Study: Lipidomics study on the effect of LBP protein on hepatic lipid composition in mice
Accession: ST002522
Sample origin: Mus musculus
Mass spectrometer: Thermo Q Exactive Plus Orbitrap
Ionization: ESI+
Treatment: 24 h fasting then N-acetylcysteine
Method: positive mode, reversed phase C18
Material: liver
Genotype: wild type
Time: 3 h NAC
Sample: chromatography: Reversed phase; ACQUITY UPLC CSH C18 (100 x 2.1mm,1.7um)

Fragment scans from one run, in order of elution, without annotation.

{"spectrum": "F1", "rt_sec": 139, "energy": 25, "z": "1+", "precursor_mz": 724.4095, "peak_mz": [88.1124, 184.0733], "RelativeIntensity": [100, 2]}

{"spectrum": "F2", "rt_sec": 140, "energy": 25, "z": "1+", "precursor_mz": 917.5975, "peak_mz": [339.2883, 480.3105, 438.2962, 462.2963, 266.2840, 284.2943, 104.1070, 301.2350, 420.2865, 419.2525, 155.0099, 308.2938, 673.0033, 339.3361, 184.0737, 582.2451, 265.2529, 216.0622, 574.8140, 339.2401, 170.0906, 168.0565, 318.6758], "RelativeIntensity": [100, 33, 29, 26, 16, 14, 10, 9, 9, 9, 7, 6, 5, 5, 5, 4, 4, 4, 4, 4, 4, 4, 3]}

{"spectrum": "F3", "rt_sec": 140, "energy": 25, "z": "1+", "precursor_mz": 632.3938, "peak_mz": [102.1279, 184.0726, 301.2306, 264.2684, 104.1071, 197.2185, 506.1104, 120.8834], "RelativeIntensity": [100, 11, 10, 6, 5, 5, 4, 4]}

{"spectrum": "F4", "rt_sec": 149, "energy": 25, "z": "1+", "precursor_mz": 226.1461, "peak_mz": [226.1458, 211.1225, 183.0914], "RelativeIntensity": [100, 47, 2]}

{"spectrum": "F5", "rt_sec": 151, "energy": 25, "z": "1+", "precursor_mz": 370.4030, "peak_mz": [370.4033, 85.0286, 301.2417, 102.1276], "RelativeIntensity": [100, 2, 1, 1]}

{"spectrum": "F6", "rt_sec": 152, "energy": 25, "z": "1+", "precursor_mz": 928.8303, "peak_mz": [601.5219, 184.0731, 301.2339, 465.3185, 629.5513, 293.2108, 239.8764, 358.8581, 458.5520, 820.2872, 225.8966, 164.8322, 236.0716, 320.7430], "RelativeIntensity": [100, 98, 82, 67, 57, 37, 35, 34, 33, 33, 33, 30, 29, 29]}

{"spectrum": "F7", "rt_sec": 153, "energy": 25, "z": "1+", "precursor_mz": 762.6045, "peak_mz": [184.0730, 185.0753, 229.1334, 89.0599, 186.0774, 489.3528, 465.3527, 397.1266], "RelativeIntensity": [100, 13, 13, 12, 11, 9, 9, 8]}

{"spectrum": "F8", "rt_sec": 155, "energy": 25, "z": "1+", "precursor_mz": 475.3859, "peak_mz": [194.1147], "RelativeIntensity": [100]}

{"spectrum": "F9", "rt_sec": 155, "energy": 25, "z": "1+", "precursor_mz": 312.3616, "peak_mz": [312.3615, 78.0879, 301.2313, 78.0933, 289.0195, 206.0832, 111.9213, 310.3653, 129.0703, 199.8673], "RelativeIntensity": [100, 1, 1, 1, 1, 1, 1, 1, 1, 1]}

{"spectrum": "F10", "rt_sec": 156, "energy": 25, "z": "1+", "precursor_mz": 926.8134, "peak_mz": [627.5292, 301.2345, 184.0722, 603.5287, 95.0856, 109.1011, 605.5434, 653.5547, 81.0703, 318.3757, 316.3436, 181.0872], "RelativeIntensity": [100, 83, 75, 70, 50, 49, 46, 40, 38, 34, 33, 30]}

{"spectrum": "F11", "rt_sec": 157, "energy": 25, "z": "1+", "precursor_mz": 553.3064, "peak_mz": [553.3077, 184.0732, 227.2175, 186.0782, 185.0763, 227.1948, 146.9897, 543.2253, 131.0282, 257.0351, 185.0532, 279.6976], "RelativeIntensity": [100, 7, 5, 4, 3, 3, 3, 2, 2, 2, 2, 2]}

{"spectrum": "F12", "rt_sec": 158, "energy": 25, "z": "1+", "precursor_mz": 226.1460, "peak_mz": [226.1452, 211.1223, 183.0895, 184.0944, 202.9584, 81.0701, 116.0132], "RelativeIntensity": [100, 43, 2, 2, 1, 1, 1]}
